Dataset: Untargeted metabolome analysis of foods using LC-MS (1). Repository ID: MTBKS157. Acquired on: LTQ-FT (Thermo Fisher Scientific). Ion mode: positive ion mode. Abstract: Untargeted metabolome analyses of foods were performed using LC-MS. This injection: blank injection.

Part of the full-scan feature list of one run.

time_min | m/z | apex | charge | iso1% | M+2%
76.01 | 394.298 | 3.8e3 | - | - | -
76.01 | 832.504 | 3.7e3 | 1 | 48 | -
76.01 | 460.381 | 3.1e3 | - | - | -
76.01 | 920.748 | 3.0e3 | - | - | -
76.03 | 424.971 | 4.4e3 | - | - | -
76.03 | 351.214 | 3.7e3 | - | - | -
76.06 | 422.256 | 3.4e3 | - | - | -
76.09 | 613.862 | 4.7e3 | - | - | -
76.09 | 789.245 | 4.3e3 | - | - | -
76.12 | 327.271 | 6.7e3 | - | - | -
76.15 | 413.233 | 4.8e3 | - | - | -
76.15 | 355.230 | 4.6e3 | - | - | -
76.15 | 449.148 | 3.4e3 | - | - | -
76.18 | 440.267 | 5.4e3 | 1 | 18 | -
76.18 | 360.274 | 4.0e3 | - | - | -
76.18 | 381.243 | 3.8e3 | - | - | -
76.18 | 394.298 | 3.4e3 | - | - | -
76.22 | 788.479 | 5.8e3 | 1 | 50 | -
76.22 | 365.272 | 3.5e3 | - | - | -
76.25 | 327.271 | 6.8e3 | - | - | -
76.25 | 690.540 | 6.1e3 | - | - | -
76.25 | 613.817 | 6.0e3 | - | - | -
76.25 | 789.181 | 4.9e3 | - | - | -
76.25 | 392.287 | 4.3e3 | - | - | -
76.25 | 552.438 | 3.5e3 | - | - | -
76.25 | 394.603 | 2.9e3 | - | - | -
76.28 | 376.287 | 5.6e3 | 1 | 22 | -
76.28 | 254.089 | 3.8e3 | - | - | -
76.30 | 422.293 | 3.4e3 | - | - | -
76.30 | 325.210 | 3.3e3 | - | - | -
76.33 | 789.217 | 5.6e3 | - | - | -
76.33 | 355.230 | 4.2e3 | - | - | -
76.33 | 249.206 | 4.1e3 | - | - | -
76.33 | 920.747 | 3.0e3 | - | - | -
76.36 | 920.767 | 2.9e3 | - | - | -
76.39 | 690.530 | 6.3e3 | - | - | -
76.39 | 613.808 | 5.6e3 | - | - | -
76.39 | 552.430 | 3.7e3 | - | - | -
76.42 | 327.271 | 6.8e3 | - | - | -
76.42 | 744.452 | 5.8e3 | 1 | 47 | -
76.42 | 413.232 | 4.4e3 | - | - | -
76.45 | 502.227 | 3.1e3 | - | - | -
76.48 | 552.448 | 5.1e3 | - | - | -
76.48 | 394.608 | 3.3e3 | - | - | -
76.48 | 460.376 | 3.3e3 | - | - | -
76.51 | 422.256 | 3.6e3 | - | - | -
76.51 | 345.282 | 3.1e3 | - | - | -
76.54 | 373.240 | 6.4e3 | - | - | -
76.54 | 920.558 | 4.0e3 | 1 | 48 | -
76.54 | 613.859 | 3.8e3 | - | - | -
76.54 | 295.226 | 3.0e3 | - | - | -
76.57 | 297.242 | 5.5e3 | - | - | -
76.57 | 254.089 | 4.8e3 | - | - | -
76.60 | 700.426 | 6.2e3 | 1 | 37 | -
76.60 | 351.214 | 3.3e3 | - | - | -
76.66 | 920.730 | 3.1e3 | - | - | -
76.69 | 394.606 | 3.3e3 | - | - | -
76.72 | 789.203 | 6.0e3 | - | - | -
76.72 | 297.242 | 4.7e3 | - | - | -
76.75 | 1381.062 | 3.9e3 | - | - | -
76.75 | 1104.869 | 3.2e3 | - | - | -
76.78 | 378.285 | 5.9e3 | - | - | -
76.78 | 424.978 | 3.1e3 | - | - | -
76.78 | 458.278 | 2.9e3 | - | - | -
76.81 | 552.455 | 5.2e3 | - | - | -
76.81 | 413.233 | 4.9e3 | - | - | -
76.81 | 656.400 | 4.5e3 | 1 | 42 | -
76.81 | 394.612 | 4.4e3 | - | - | -
76.81 | 424.965 | 4.0e3 | - | - | -
76.81 | 460.378 | 3.3e3 | - | - | -
76.81 | 920.735 | 3.3e3 | - | - | -
76.81 | 254.089 | 3.2e3 | - | - | -
76.84 | 381.243 | 4.4e3 | - | - | -
76.84 | 360.238 | 3.0e3 | 1 | 33 | -
76.87 | 613.862 | 5.8e3 | - | - | -
76.90 | 440.267 | 4.2e3 | 1 | 31 | -
76.90 | 249.206 | 4.1e3 | - | - | -
76.90 | 394.619 | 3.0e3 | - | - | -
76.96 | 690.573 | 6.8e3 | - | - | -
76.96 | 789.222 | 5.0e3 | - | - | -
76.96 | 424.972 | 3.4e3 | - | - | -
76.99 | 422.256 | 3.4e3 | - | - | -
77.02 | 613.815 | 5.9e3 | - | - | -
77.02 | 690.532 | 5.1e3 | - | - | -
77.02 | 394.298 | 4.0e3 | 1 | 30 | -
77.02 | 394.594 | 2.9e3 | - | - | -
77.05 | 613.843 | 6.2e3 | - | - | -
77.08 | 381.243 | 4.3e3 | - | - | -
77.08 | 1381.035 | 3.4e3 | - | - | -
77.08 | 394.601 | 3.4e3 | - | - | -
77.08 | 771.451 | 3.3e3 | 1 | 42 | -
77.11 | 613.826 | 6.3e3 | - | - | -
77.11 | 789.191 | 5.3e3 | - | - | -
77.11 | 378.248 | 5.3e3 | - | - | -
77.11 | 552.445 | 4.1e3 | - | - | -
77.11 | 249.206 | 3.9e3 | - | - | -
77.14 | 502.231 | 2.9e3 | - | - | -
77.18 | 789.209 | 5.2e3 | - | - | -
77.20 | 920.747 | 3.1e3 | - | - | -
77.23 | 392.287 | 5.0e3 | - | - | -
77.23 | 344.269 | 3.2e3 | - | - | -
77.26 | 424.978 | 4.3e3 | - | - | -
77.26 | 394.625 | 4.1e3 | - | - | -
77.29 | 360.274 | 4.7e3 | - | - | -
77.32 | 355.230 | 4.4e3 | - | - | -
77.35 | 727.425 | 4.8e3 | 1 | 38 | -
77.35 | 424.956 | 3.4e3 | - | - | -
77.38 | 690.539 | 6.3e3 | - | - | -
77.38 | 394.599 | 3.2e3 | - | - | -
77.41 | 690.588 | 6.0e3 | - | - | -
77.41 | 351.214 | 3.6e3 | - | - | -
77.41 | 198.185 | 3.2e3 | - | - | -
77.41 | 342.254 | 3.0e3 | - | - | -
77.44 | 357.245 | 4.2e3 | - | - | -
77.44 | 392.287 | 3.6e3 | - | - | -
77.44 | 283.263 | 3.1e3 | - | - | -
77.47 | 369.224 | 6.3e3 | 1 | 23 | -
77.47 | 789.208 | 4.4e3 | - | - | -
77.50 | 249.206 | 3.4e3 | - | - | -
77.50 | 360.238 | 3.2e3 | - | - | -
77.53 | 683.400 | 3.9e3 | 1 | 51 | -
77.56 | 394.298 | 4.9e3 | - | - | -
77.56 | 355.230 | 4.6e3 | - | - | -
77.58 | 789.225 | 5.9e3 | - | - | -
77.58 | 552.464 | 5.0e3 | - | - | -
77.58 | 920.756 | 3.1e3 | - | - | -
77.61 | 373.240 | 6.6e3 | 1 | 24 | -
77.61 | 402.357 | 4.2e3 | - | - | -
77.61 | 1381.098 | 4.1e3 | - | - | -
77.61 | 254.089 | 3.0e3 | - | - | -
77.64 | 378.285 | 6.4e3 | - | - | -
77.71 | 424.974 | 4.6e3 | - | - | -
77.71 | 394.620 | 4.2e3 | - | - | -
77.71 | 249.206 | 4.1e3 | - | - | -
77.71 | 344.269 | 3.4e3 | - | - | -
77.71 | 460.385 | 2.9e3 | - | - | -
77.76 | 484.115 | 6.0e3 | 1 | 35 | 20
77.76 | 357.245 | 4.6e3 | - | - | -
77.76 | 789.241 | 4.6e3 | - | - | -
77.76 | 552.472 | 3.7e3 | - | - | -
77.76 | 613.867 | 3.5e3 | - | - | -
77.76 | 690.600 | 3.4e3 | - | - | -
77.76 | 399.253 | 3.0e3 | - | - | -
77.79 | 373.240 | 6.7e3 | - | - | -
77.79 | 449.078 | 3.6e3 | - | - | -
77.79 | 351.214 | 3.2e3 | - | - | -
77.79 | 422.293 | 3.0e3 | - | - | -
77.82 | 383.258 | 2.9e3 | - | - | -
77.85 | 297.242 | 6.5e3 | - | - | -
77.85 | 347.262 | 3.1e3 | - | - | -
77.88 | 552.454 | 5.1e3 | - | - | -
77.88 | 458.278 | 3.0e3 | - | - | -
77.91 | 394.298 | 5.7e3 | - | - | -
77.91 | 365.272 | 4.4e3 | - | - | -
77.91 | 392.287 | 4.1e3 | - | - | -
77.94 | 789.193 | 6.0e3 | - | - | -
77.94 | 552.445 | 4.8e3 | - | - | -
77.94 | 390.267 | 3.3e3 | - | - | -
77.94 | 394.604 | 3.3e3 | - | - | -
77.97 | 369.224 | 5.0e3 | - | - | -
77.97 | 344.269 | 3.4e3 | - | - | -
78.03 | 424.963 | 3.3e3 | - | - | -
78.03 | 422.256 | 3.0e3 | - | - | -
78.06 | 394.608 | 3.7e3 | - | - | -
78.09 | 613.807 | 5.4e3 | - | - | -
78.09 | 690.532 | 5.2e3 | - | - | -
78.09 | 789.175 | 4.1e3 | - | - | -
78.09 | 424.951 | 3.4e3 | - | - | -
78.09 | 552.429 | 3.3e3 | - | - | -
78.09 | 483.720 | 3.2e3 | - | - | -
78.12 | 394.597 | 3.1e3 | - | - | -
78.15 | 552.441 | 4.3e3 | - | - | -
78.15 | 920.718 | 3.1e3 | - | - | -
78.15 | 460.371 | 3.0e3 | - | - | -
78.15 | 502.222 | 2.9e3 | - | - | -
78.18 | 424.959 | 3.9e3 | - | - | -
78.20 | 297.242 | 5.6e3 | - | - | -
78.20 | 365.272 | 3.5e3 | - | - | -
78.20 | 399.253 | 3.1e3 | - | - | -
78.23 | 568.347 | 5.2e3 | 1 | 36 | -
78.23 | 351.214 | 3.7e3 | - | - | -
78.23 | 690.593 | 3.2e3 | - | - | -
78.23 | 390.303 | 3.2e3 | - | - | -
78.26 | 345.282 | 3.0e3 | - | - | -
78.29 | 452.249 | 4.3e3 | - | - | -
78.29 | 383.258 | 2.9e3 | - | - | -
78.32 | 690.578 | 6.2e3 | - | - | -
78.32 | 789.228 | 4.9e3 | - | - | -
78.32 | 392.287 | 4.5e3 | - | - | -
78.32 | 552.463 | 4.2e3 | - | - | -
78.32 | 424.978 | 3.1e3 | - | - | -
78.35 | 613.841 | 6.1e3 | - | - | -
78.35 | 424.972 | 3.9e3 | - | - | -
78.35 | 394.617 | 3.6e3 | - | - | -
78.41 | 351.214 | 2.9e3 | - | - | -
78.47 | 325.210 | 2.9e3 | - | - | -
78.50 | 332.279 | 3.3e3 | - | - | -
78.50 | 295.227 | 3.2e3 | - | - | -
78.53 | 789.194 | 4.2e3 | - | - | -
78.53 | 399.253 | 3.7e3 | - | - | -
